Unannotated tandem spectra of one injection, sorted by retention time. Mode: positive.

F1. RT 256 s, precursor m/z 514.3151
152.0487,3
179.1207,4
223.1190,3
350.2684,3
374.2894,3
379.2758,5
390.2920,48
391.2954,13
395.1771,4
434.3202,9
450.3137,87
451.3190,21
452.2750,3
454.2916,19
455.1988,5
455.2973,6
478.1584,7
499.2935,5
514.3156,100

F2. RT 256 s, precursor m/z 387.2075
95.0582,1
105.0458,2
107.0597,1
109.0773,1
119.0615,1
124.9971,1
129.0465,1
133.0781,1
145.0784,1
147.0585,1
155.0691,1
157.0810,2
159.0963,1
161.0750,1
162.0806,1
163.0568,1
169.0817,1
173.1152,1
185.0807,1
187.0560,1
197.1173,1
275.1142,1
285.1709,4
299.1903,1
311.1871,1
325.1666,1
327.1810,2
329.1643,2
337.1705,5
343.1765,1
355.1788,11
356.1875,2
359.1845,1
369.1923,1
385.1913,4
387.2081,100

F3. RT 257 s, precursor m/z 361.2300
81.0407,9
93.0425,17
105.0433,22
107.0595,14
119.0610,27
121.0410,17
121.0771,34
129.0472,9
131.0628,20
133.0782,17
142.0554,10
143.0637,23
145.0800,30
147.0598,9
147.0960,16
155.0648,37
157.0808,32
159.0971,24
169.0820,26
171.0982,19
173.0765,10
173.1150,13
182.0907,21
183.0978,16
185.1137,12
187.1308,16
195.1003,16
197.1153,100
198.1197,19
199.1307,11
209.1169,10
211.1315,10
215.1277,26
283.1954,14
301.2039,13
359.2126,10

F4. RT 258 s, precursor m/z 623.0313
289.9327,5
331.9452,10
351.9521,8
393.9641,19
413.9724,12
415.9684,11
455.9847,16
457.9791,4
475.9900,19
477.9858,30
478.9846,4
540.0042,83
541.0072,9
558.0153,29
623.0321,100

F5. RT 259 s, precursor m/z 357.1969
105.0441,6
119.0614,4
121.0785,3
131.0625,4
133.0785,5
143.0639,3
145.0804,6
147.0964,5
157.0803,8
159.0968,6
169.0821,7
173.1130,4
181.0832,4
183.0988,6
185.1140,4
195.1004,5
197.1155,5
209.1149,5
253.1814,3
299.1911,3
315.1839,4
355.1797,100
357.1961,44

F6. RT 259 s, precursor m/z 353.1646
79.0250,5
91.0280,8
93.0436,8
95.0206,5
107.0617,12
109.0751,8
110.0447,5
119.0610,19
121.0775,12
131.0639,17
133.0775,16
135.0579,11
135.0949,5
137.0722,7
144.0732,5
145.0813,13
147.0575,8
149.0774,8
157.0808,10
159.0969,10
171.0982,11
173.0813,6
175.0946,13
176.0961,6
177.0749,6
177.1077,6
179.0689,6
183.0966,8
185.1147,9
187.1363,5
189.1143,6
213.0726,6
213.1441,5
227.1685,7
277.1646,5
353.1643,100

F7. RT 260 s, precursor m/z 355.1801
93.0423,1
105.0440,1
119.0615,1
131.0638,1
133.0765,1
141.0496,1
145.0795,1
147.0968,1
155.0626,1
157.0812,2
159.0958,1
163.0520,1
167.0661,1
168.0740,1
169.0811,1
171.0950,1
183.0969,1
185.1121,1
191.0875,1
209.1161,1
211.1276,1
251.1662,1
339.1828,1
353.1634,2
355.1800,100

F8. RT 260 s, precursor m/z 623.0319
269.9242,4
289.9326,6
329.9488,4
331.9453,9
351.9516,6
353.9473,4
393.9647,18
395.9617,4
413.9714,12
415.9681,11
455.9827,14
457.9794,5
475.9908,17
477.9852,29
540.0042,80
541.0052,10
558.0159,26
623.0320,100

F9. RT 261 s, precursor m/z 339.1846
81.0403,4
91.0278,9
93.0433,9
96.9777,5
103.0298,3
107.0597,8
107.9936,3
108.9804,7
119.0630,8
121.0780,6
126.0097,12
131.0641,4
133.0808,7
145.0484,4
145.0812,8
147.0959,4
154.0056,5
157.0816,9
159.0979,4
161.0767,4
163.0551,3
171.0942,4
173.0814,5
179.0748,3
183.1218,3
189.1109,7
197.1097,3
199.1304,5
203.0620,4
209.0722,3
251.0792,4
319.1222,3
332.0213,7
337.1595,7
337.1951,4
339.1847,100

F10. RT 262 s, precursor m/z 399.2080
93.0423,8
105.0436,5
119.0625,6
121.0777,5
131.0632,6
132.0780,8
133.0788,7
143.0652,7
145.0803,7
147.0587,4
147.0965,9
155.0660,6
157.0818,7
159.0972,7
169.0813,8
171.0974,10
173.1138,4
183.0983,5
185.1149,5
187.1299,7
197.1140,7
199.1299,4
253.1810,6
321.1731,77
322.1765,12
329.1687,10
337.1684,5
339.1837,60
340.1875,11
341.1624,9
341.2001,10
381.1965,77
382.1998,14
383.2071,4
397.1926,16
399.2077,100

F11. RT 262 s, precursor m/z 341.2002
105.0445,4
159.0964,3
339.1848,100
341.1997,99

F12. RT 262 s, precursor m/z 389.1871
157.0802,3
219.0469,7
327.1844,4
329.1650,3
355.1794,15
387.2077,100
389.1877,79

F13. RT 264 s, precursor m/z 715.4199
321.1740,5
329.1704,3
339.1848,25
340.1879,5
373.1621,4
381.1974,6
391.1724,4
397.1929,11
398.1959,3
399.2084,100
400.2122,25
401.1589,7
401.1877,5
401.2189,7
403.2403,9

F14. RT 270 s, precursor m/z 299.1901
93.0418,39
105.0438,74
107.0602,53
119.0614,81
121.0768,39
131.0627,79
133.0784,78
143.0637,87
145.0802,80
147.0958,43
149.0754,39
155.0651,64
156.0725,39
157.0806,100
159.0957,74
161.0774,50
169.0815,77
171.0983,68
173.0770,40
173.1129,37
175.0933,53
181.0830,42
183.0995,88
185.1148,64
187.0937,43
195.1002,40
197.1159,96
199.1297,45
201.1112,40
211.1312,74
215.1266,53
223.1331,39
227.1285,38
253.1814,71
281.1777,47
299.1907,90

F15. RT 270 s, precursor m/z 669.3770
339.1842,7
353.1646,100
354.1676,22
355.1796,39
356.1842,6

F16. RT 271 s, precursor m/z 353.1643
81.0410,4
93.0429,3
95.0584,3
105.0446,5
107.0601,6
109.0769,4
119.0632,5
121.0416,4
121.0768,2
129.0485,3
131.0625,8
133.0789,6
143.0645,3
145.0784,4
147.0978,3
157.0841,3
159.0953,4
161.1134,4
163.0545,3
165.0703,3
171.0983,4
173.0746,4
175.0531,4
175.1299,3
177.1105,4
179.0886,3
181.0382,3
184.1056,2
193.0660,3
223.0527,3
253.1819,4
255.1982,3
275.1199,3
311.1548,4
329.1682,8
353.1638,100

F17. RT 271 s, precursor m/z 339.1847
91.0265,2
93.0429,4
105.0446,3
107.0606,2
109.0764,2
119.0610,2
121.0420,2
121.0770,2
122.0817,1
131.0610,2
133.0797,2
135.0964,1
140.9998,2
142.0525,1
145.0794,3
147.0965,3
149.0732,1
151.0965,2
157.0829,3
159.0601,1
159.0965,2
161.0766,1
161.1113,1
165.0054,2
173.1169,1
181.1049,2
183.0979,2
197.1158,1
199.0906,2
205.0738,1
217.0591,1
227.0404,1
241.1438,1
251.0753,3
311.1602,1
339.1849,100

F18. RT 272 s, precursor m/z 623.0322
289.9320,5
331.9439,6
351.9514,5
393.9645,17
413.9709,12
415.9662,10
455.9841,16
457.9797,4
475.9903,15
477.9857,29
478.9823,4
540.0045,80
541.0079,8
558.0152,28
623.0322,100

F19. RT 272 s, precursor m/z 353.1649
93.0434,11
95.0579,16
105.0436,18
107.0594,28
119.0608,25
121.0409,15
123.0927,11
131.0644,27
132.0674,14
133.0791,21
135.0937,11
137.0373,10
137.0752,12
142.0590,11
143.0603,17
145.0801,22
147.0956,25
149.0753,11
151.0912,10
157.0813,13
159.0964,13
161.1107,24
165.0742,14
169.0801,11
171.0963,16
173.1116,23
175.1283,11
183.0976,13
185.1136,15
225.1499,10
293.1316,11
301.1703,16
329.1698,19
350.3087,12
351.3111,10
353.1635,100

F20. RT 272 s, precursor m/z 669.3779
339.1848,8
341.1997,4
353.1649,33
354.1679,7
355.1801,100
356.1835,16
357.1935,6
357.2318,6

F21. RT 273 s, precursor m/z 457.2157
93.0431,4
107.0595,3
117.0456,3
119.0613,3
131.0626,5
133.0787,8
145.0784,3
157.0824,5
159.0968,4
163.0554,8
169.0850,4
175.0921,6
187.0931,4
203.0874,5
207.0827,5
211.1352,3
293.1762,5
329.1689,3
337.1691,85
338.1710,24
339.1850,3
353.1996,6
397.1922,100
398.1973,26
399.2059,6
457.2162,57

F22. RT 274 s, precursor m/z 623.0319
289.9322,4
331.9453,7
351.9516,5
393.9648,14
413.9718,9
415.9671,9
455.9830,14
475.9899,13
477.9850,27
540.0041,73
541.0063,8
558.0147,25
623.0317,100

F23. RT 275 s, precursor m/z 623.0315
289.9324,4
331.9449,8
351.9519,6
353.9467,4
393.9644,15
413.9726,10
415.9663,10
455.9825,15
457.9804,4
475.9891,16
477.9859,30
478.9850,4
540.0048,76
541.0075,10
558.0142,25
623.0320,100

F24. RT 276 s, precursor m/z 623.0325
289.9329,4
331.9450,7
351.9516,5
393.9644,17
413.9721,9
415.9679,9
455.9831,14
457.9785,4
475.9886,17
477.9860,29
478.9841,4
540.0040,75
541.0074,9
558.0151,25
623.0319,100

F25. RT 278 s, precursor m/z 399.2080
81.0419,2
91.0261,2
98.9495,4
105.0444,4
107.0604,2
109.0764,2
119.0615,3
121.0769,2
131.0634,3
133.0789,3
135.0952,2
145.0799,4
147.0952,2
157.0818,2
159.0972,2
337.1701,2
339.1839,55
340.1870,9
341.1945,3
355.1509,3
356.1536,2
373.1601,5
374.1653,2
391.1730,3
392.1766,2
397.1910,3
399.2081,100

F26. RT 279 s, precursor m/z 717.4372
299.1902,7
339.1846,31
340.1881,8
341.2003,100
342.2038,24
343.2151,15
355.1814,3
397.1924,13
398.1965,4
399.2082,64
400.2115,16
401.2180,4
579.3836,4

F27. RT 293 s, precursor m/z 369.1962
81.0408,4
93.0421,2
95.0598,2
105.0445,5
107.0600,4
109.0752,2
121.0426,2
121.0787,2
131.0631,6
133.0767,4
135.0949,2
143.0629,2
145.0801,5
147.0605,2
149.0753,2
151.0930,3
157.0821,2
159.0569,2
161.0781,2
161.1178,2
165.0714,2
171.0971,2
173.1129,2
185.0830,2
188.0845,2
199.0463,2
201.0347,7
203.1234,2
205.0032,3
211.0136,2
283.0940,2
309.1446,2
329.1664,2
357.1664,3
367.1774,3
369.1964,100

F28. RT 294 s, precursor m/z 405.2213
105.0439,21
107.0601,16
119.0612,33
131.0631,25
133.0788,22
143.0644,24
145.0797,33
147.0593,23
147.0960,24
155.0655,22
157.0816,34
159.0604,17
159.0969,29
161.0763,27
169.0816,64
171.0977,29
172.1031,16
173.0766,17
183.0985,48
187.0934,20
197.1164,43
209.1170,20
211.1329,81
212.1367,21
221.1180,25
225.1125,19
239.1297,30
239.1654,100
240.1692,20
249.1507,34
267.1620,57
285.1726,50
295.1600,30
299.1904,26
313.1686,21
327.1847,17

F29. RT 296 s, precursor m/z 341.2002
93.0439,3
95.0590,4
105.0439,3
107.0602,2
109.0382,1
119.0612,2
121.0782,1
131.0632,5
133.0801,4
134.0831,1
135.0580,2
141.0500,1
143.0618,1
145.0818,4
149.1113,2
151.0559,1
155.0677,1
157.0788,4
159.0946,3
161.1096,2
169.0820,3
171.0993,2
173.1161,1
179.0687,2
181.0872,2
182.0897,1
183.0982,3
185.1157,3
186.0866,1
186.1163,1
197.1164,3
209.1146,1
285.2118,2
325.2077,1
339.1826,10
341.2001,100

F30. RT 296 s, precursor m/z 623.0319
289.9320,7
290.9172,4
331.9445,8
351.9525,6
353.9480,4
393.9644,17
413.9712,10
415.9681,12
455.9836,15
457.9793,5
475.9910,19
477.9856,30
540.0041,85
541.0081,9
558.0149,25
623.0322,100

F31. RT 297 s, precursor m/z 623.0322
289.9319,4
331.9458,7
351.9527,5
353.9485,3
393.9647,14
413.9701,9
415.9666,10
455.9837,13
457.9799,5
475.9901,16
477.9860,29
540.0043,75
541.0084,7
558.0150,24
623.0318,100

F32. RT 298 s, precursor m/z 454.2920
108.0294,4
121.0386,4
152.0465,7
233.1740,3
290.2461,4
319.2509,6
374.2957,9
375.2997,3
390.2920,100
391.2946,27
392.3010,3
434.2615,3
439.2691,4
454.2917,61

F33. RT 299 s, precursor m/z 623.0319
289.9322,4
331.9454,7
351.9532,5
393.9642,14
413.9708,9
415.9666,10
455.9829,13
457.9788,4
475.9911,14
477.9861,28
478.9843,4
540.0042,70
541.0061,8
558.0155,23
623.0319,100

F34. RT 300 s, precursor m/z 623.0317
289.9326,5
290.9166,4
331.9450,9
351.9517,6
353.9474,4
393.9651,18
413.9713,10
415.9686,12
455.9850,14
457.9797,6
475.9890,17
477.9858,32
540.0044,82
541.0068,11
558.0156,27
623.0319,100

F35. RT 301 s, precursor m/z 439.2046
131.0636,4
133.0783,6
143.0636,5
145.0800,4
155.0650,4
157.0807,4
159.0969,3
168.0703,3
171.0987,4
183.0992,5
195.1001,6
209.1172,4
251.1664,4
297.1741,3
319.1580,8
376.3099,4
377.2014,14
378.2057,5
379.1810,100
380.1841,25
381.1916,5
437.2235,8
439.2045,53

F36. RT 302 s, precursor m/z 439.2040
105.0448,4
119.0605,4
131.0628,4
133.0794,4
143.0635,5
145.0815,4
147.0964,4
157.0816,7
159.0956,5
168.0708,5
169.0806,4
171.0981,4
181.0840,5
183.0970,4
185.1143,3
195.0989,5
197.1149,4
209.1166,6
251.1660,7
297.1709,3
319.1585,9
343.1906,4
361.1533,13
363.1503,3
377.2029,20
378.2073,6
379.1799,100
380.1841,23
381.1914,9
436.2767,4
437.2236,13
439.2052,48

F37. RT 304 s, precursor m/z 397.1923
105.0434,2
109.0755,1
121.0758,2
135.0941,1
143.0635,1
145.0801,2
147.0967,2
159.0969,1
161.1145,2
293.1779,2
327.2200,8
337.1686,38
338.1728,8
339.1844,8
340.1908,2
341.2018,2
355.1809,2
395.1778,1
397.1923,100

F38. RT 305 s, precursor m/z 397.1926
93.0421,4
105.0436,11
107.0588,7
109.0770,5
119.0623,5
121.0424,6
123.0565,6
131.0620,12
133.0771,5
142.0594,5
145.0812,10
148.0544,5
157.0818,7
159.0967,7
161.1131,6
165.0721,7
173.0820,5
173.1145,7
179.1246,10
187.1318,5
191.1261,4
203.0877,5
210.1702,6
213.1163,4
223.0570,5
275.1886,4
309.1406,4
327.2216,23
328.2256,4
337.1691,40
338.1742,7
339.1841,48
340.1919,7
341.1984,4
355.1786,9
397.1924,100

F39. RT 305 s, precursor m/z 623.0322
289.9326,5
331.9456,8
351.9520,6
353.9481,4
393.9646,17
413.9711,11
415.9668,10
455.9836,14
457.9808,5
475.9901,17
477.9863,29
540.0045,79
541.0069,10
558.0152,24
623.0323,100

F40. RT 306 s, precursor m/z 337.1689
79.0231,3
81.0402,3
91.0268,3
92.0313,2
93.0425,5
107.0601,6
109.0401,2
109.0742,2
117.0453,4
119.0598,4
121.0781,3
123.0579,3
123.0895,3
131.0623,5
133.0793,5
135.0960,3
143.0627,4
144.0692,3
145.0786,2
147.0598,2
147.0981,4
155.0647,2
157.0831,2
159.0618,3
160.0994,2
161.0759,3
163.0953,2
181.0900,2
185.1152,2
187.1319,2
203.1265,4
213.1441,2
215.1280,2
225.1491,2
335.1795,2
337.1683,100

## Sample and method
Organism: Sarcophyton glaucum
MS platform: maXis
Run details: method: C18 reverse phase, ESI positive, maXis; extract: dichloromethane-methanol (1:1); latitude and longitude as deposited: 7.18 N, 134.36 E; material: soft coral crude extract; strain: S. glaucum clade F; setting: Wonder Channel
Study: Sarcophyton coral samples from Palau
MassIVE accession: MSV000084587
